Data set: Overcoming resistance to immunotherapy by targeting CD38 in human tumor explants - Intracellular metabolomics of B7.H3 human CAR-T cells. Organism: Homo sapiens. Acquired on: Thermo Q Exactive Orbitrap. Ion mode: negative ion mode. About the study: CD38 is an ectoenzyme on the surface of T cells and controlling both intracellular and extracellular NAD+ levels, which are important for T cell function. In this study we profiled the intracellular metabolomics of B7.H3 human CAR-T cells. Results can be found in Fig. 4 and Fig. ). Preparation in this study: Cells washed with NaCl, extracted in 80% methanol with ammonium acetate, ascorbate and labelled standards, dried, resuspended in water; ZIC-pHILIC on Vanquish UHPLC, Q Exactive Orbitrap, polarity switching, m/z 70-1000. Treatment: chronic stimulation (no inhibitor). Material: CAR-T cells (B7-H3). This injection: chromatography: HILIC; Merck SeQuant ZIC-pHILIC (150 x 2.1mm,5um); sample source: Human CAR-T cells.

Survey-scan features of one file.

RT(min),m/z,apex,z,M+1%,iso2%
5.26,289.104,3.3e5,-,-,-
5.26,217.035,3.3e5,-,-,-
5.26,245.077,3.1e5,1,25,-
5.26,116.040,3.1e5,-,-,-
5.26,140.035,2.9e5,-,-,-
5.26,281.077,2.0e5,-,-,-
5.28,110.024,1.7e6,1,8,-
5.28,117.036,1.5e6,-,-,-
5.28,98.025,1.4e6,-,-,-
5.28,232.924,1.2e6,-,-,-
5.28,132.056,1.1e6,-,-,-
5.28,122.036,9.3e5,-,-,-
5.28,148.051,7.8e5,-,-,-
5.28,163.062,7.1e5,-,-,-
5.28,121.052,6.9e5,-,-,-
5.28,136.051,6.5e5,-,-,-
5.28,175.062,4.5e5,-,-,-
5.28,125.035,4.4e5,-,-,-
5.28,84.045,4.3e5,-,-,-
5.28,132.996,4.2e5,-,-,-
5.28,161.046,3.4e5,-,-,-
5.28,195.013,3.3e5,-,-,-
5.28,108.020,3.2e5,-,-,-
5.28,150.031,3.0e5,-,-,-
5.28,202.073,2.9e5,-,-,-
5.28,162.067,2.7e5,-,-,-
5.28,113.035,2.5e5,-,-,-
5.28,191.057,2.5e5,-,-,-
5.28,149.046,2.5e5,-,-,-
5.28,74.025,2.3e5,-,-,-
5.28,177.078,2.1e5,-,-,-
5.28,165.030,2.0e5,-,-,-
5.28,176.046,1.9e5,-,-,-
5.30,327.046,3.8e5,-,-,-
5.32,263.051,2.1e5,-,-,-
5.32,244.026,2.0e5,-,-,-
5.34,171.067,4.4e5,-,-,-
5.34,250.019,2.8e5,-,-,-
5.34,189.078,2.3e5,-,-,-
5.34,130.041,2.1e5,-,-,-
5.34,371.062,2.0e5,-,-,-
5.36,225.051,1.3e6,-,-,-
5.36,257.030,1.0e6,-,-,-
5.36,247.045,6.8e5,-,-,-
5.36,463.035,4.2e5,1,20,-
5.36,339.083,2.8e5,-,-,-
5.36,147.049,2.4e5,-,-,-
5.36,164.056,2.2e5,-,-,-
5.38,152.035,2.9e5,-,-,-
5.38,299.040,2.4e5,-,-,-
5.38,331.030,2.3e5,-,-,-
5.38,293.997,2.0e5,-,-,-
5.40,328.980,1.2e6,1,11,-
5.40,385.105,4.2e5,-,-,-
5.40,346.058,3.6e5,-,-,-
5.40,230.086,3.3e5,-,-,-
5.40,327.984,3.1e5,-,-,-
5.40,329.051,2.1e5,-,-,-
5.40,356.079,1.9e5,-,-,-
5.42,301.072,5.2e5,-,-,-
5.42,183.006,2.7e5,-,-,-
5.42,443.063,2.1e5,-,-,-
5.43,302.056,2.0e6,-,-,-
5.43,250.007,8.1e5,-,-,-
5.43,347.042,6.6e5,1,12,-
5.43,188.986,4.0e5,-,-,-
5.43,357.046,2.6e5,-,-,-
5.43,289.056,2.1e5,-,-,-
5.45,232.924,1.6e6,-,-,-
5.45,165.040,7.3e5,-,-,-
5.45,101.024,7.2e5,-,-,-
5.45,244.051,6.5e5,-,-,-
5.45,173.026,5.4e5,-,-,-
5.45,463.072,4.9e5,-,-,-
5.45,461.073,3.0e5,-,-,-
5.45,194.939,2.9e5,-,-,-
5.45,256.027,2.6e5,-,-,-
5.45,259.057,2.6e5,-,-,-
5.45,319.047,1.9e5,-,-,-
5.47,132.056,2.0e6,-,-,-
5.47,145.052,1.2e6,-,-,-
5.47,121.052,1.2e6,-,-,-
5.47,163.062,1.0e6,-,-,-
5.47,171.067,9.5e5,-,-,-
5.47,159.067,8.5e5,-,-,-
5.47,148.051,8.5e5,-,-,-
5.47,133.052,8.0e5,-,-,-
5.47,135.056,7.8e5,-,-,-
5.47,131.036,7.1e5,-,-,-
5.47,157.051,6.9e5,-,-,-
5.47,136.051,6.6e5,-,-,-
5.47,122.036,6.5e5,-,-,-
5.47,134.036,6.1e5,-,-,-
5.47,175.062,5.9e5,-,-,-
5.47,118.041,5.8e5,-,-,-
5.47,186.078,4.7e5,-,-,-
5.47,202.073,4.5e5,-,-,-
5.47,120.056,4.3e5,-,-,-
5.47,200.094,4.2e5,-,-,-
5.47,161.046,4.0e5,-,-,-
5.47,216.088,3.9e5,-,-,-
5.47,162.067,3.9e5,-,-,-
5.47,187.062,3.8e5,-,-,-
5.47,150.067,3.7e5,-,-,-
5.47,214.073,3.2e5,-,-,-
5.47,218.067,3.2e5,-,-,-
5.47,225.089,2.7e5,-,-,-
5.47,301.037,2.6e5,-,-,-
5.47,160.062,2.3e5,-,-,-
5.47,185.082,2.2e5,-,-,-
5.47,105.046,2.0e5,-,-,-
5.49,127.003,3.5e5,-,-,-
5.51,136.101,6.8e5,-,-,-
5.51,244.063,3.0e5,-,-,-
5.51,154.051,2.8e5,-,-,-
5.57,232.924,1.3e6,-,-,-
5.57,132.056,1.2e6,-,-,-
5.57,145.052,9.4e5,-,-,-
5.57,163.062,8.1e5,-,-,-
5.57,136.051,8.0e5,-,-,-
5.57,148.051,7.4e5,-,-,-
5.57,122.036,7.1e5,-,-,-
5.57,131.036,6.0e5,-,-,-
5.57,171.067,4.8e5,-,-,-
5.57,133.052,4.4e5,-,-,-
5.57,118.041,4.1e5,-,-,-
5.57,124.051,3.8e5,-,-,-
5.57,150.067,3.7e5,-,-,-
5.57,92.025,3.0e5,-,-,-
5.57,113.035,2.4e5,-,-,-
5.57,198.078,2.4e5,-,-,-
5.59,224.093,3.6e5,-,-,-
5.59,144.030,2.6e5,-,-,-
5.59,231.109,2.4e5,-,-,-
5.59,180.103,2.0e5,-,-,-
5.63,228.099,2.6e5,-,-,-
5.65,166.054,1.9e6,-,-,-
5.65,294.993,7.0e5,-,-,-
5.67,199.072,3.9e5,-,-,-
5.69,307.056,3.0e5,-,-,-
5.73,232.924,2.0e6,-,-,-
5.73,166.054,1.9e6,-,-,-
5.73,154.947,1.1e6,-,-,-
5.73,198.040,6.2e5,-,-,-
5.73,116.035,3.6e5,-,-,-
5.73,194.940,3.1e5,-,-,-
5.73,173.957,2.9e5,-,-,-
5.73,175.062,2.5e5,-,-,-
5.74,132.056,5.1e5,-,-,-
5.80,306.054,1.5e6,-,-,-
5.82,344.976,2.3e5,-,-,-
5.90,166.054,1.6e6,-,-,-
5.92,132.056,4.5e5,-,-,-
5.92,111.020,3.3e5,-,-,-
5.92,121.052,2.9e5,-,-,-
6.00,206.067,4.4e5,-,-,-
6.00,136.101,3.6e5,-,-,-
6.02,229.082,1.2e6,1,10,-
6.02,267.073,5.0e5,-,-,-
6.09,232.924,1.6e6,-,-,-
6.09,132.056,3.2e5,-,-,-
6.09,261.042,2.9e5,-,-,-
6.09,243.031,2.3e5,-,-,-
6.09,146.017,2.2e5,-,-,-
6.09,115.020,2.0e5,-,-,-
6.15,338.044,2.5e5,1,34,-
6.15,275.088,1.9e5,-,-,-
6.17,172.025,8.4e5,-,-,-
6.17,301.020,7.2e5,1,15,-
6.17,161.009,4.6e5,-,-,-
6.17,319.030,2.0e5,-,-,-
6.19,177.040,2.6e5,-,-,-
6.19,169.014,2.2e5,-,-,-
6.21,337.041,1.9e6,-,-,-
6.21,90.028,4.6e5,-,-,-
6.27,112.988,5.9e5,-,-,-
6.29,99.009,1.1e6,1,5,-
6.29,364.052,1.1e6,1,13,-
6.29,226.996,8.3e5,-,-,-
6.29,190.035,6.4e5,1,8,-
6.29,347.025,6.4e5,1,17,-
6.29,383.046,5.7e5,-,-,-
6.29,391.032,3.0e5,-,-,-
6.29,228.993,2.6e5,-,-,-
6.29,270.975,1.9e5,-,-,-
6.31,142.998,1.8e6,1,6,-
6.31,203.082,1.6e6,1,12,-
6.31,233.030,1.6e6,-,-,-
6.31,289.037,1.5e6,1,10,-
6.31,288.040,3.6e5,-,-,-
6.31,100.004,2.6e5,-,-,-
6.31,102.019,2.2e5,-,-,-
6.31,390.981,2.1e5,-,-,-
6.35,320.062,9.6e5,1,13,-
6.35,163.025,4.5e5,-,-,-
6.37,148.043,9.7e5,-,-,-
6.37,201.088,6.9e5,1,10,-
6.37,302.051,6.0e5,1,18,-
6.37,355.051,2.5e5,-,-,-
6.39,205.035,1.9e5,-,-,-
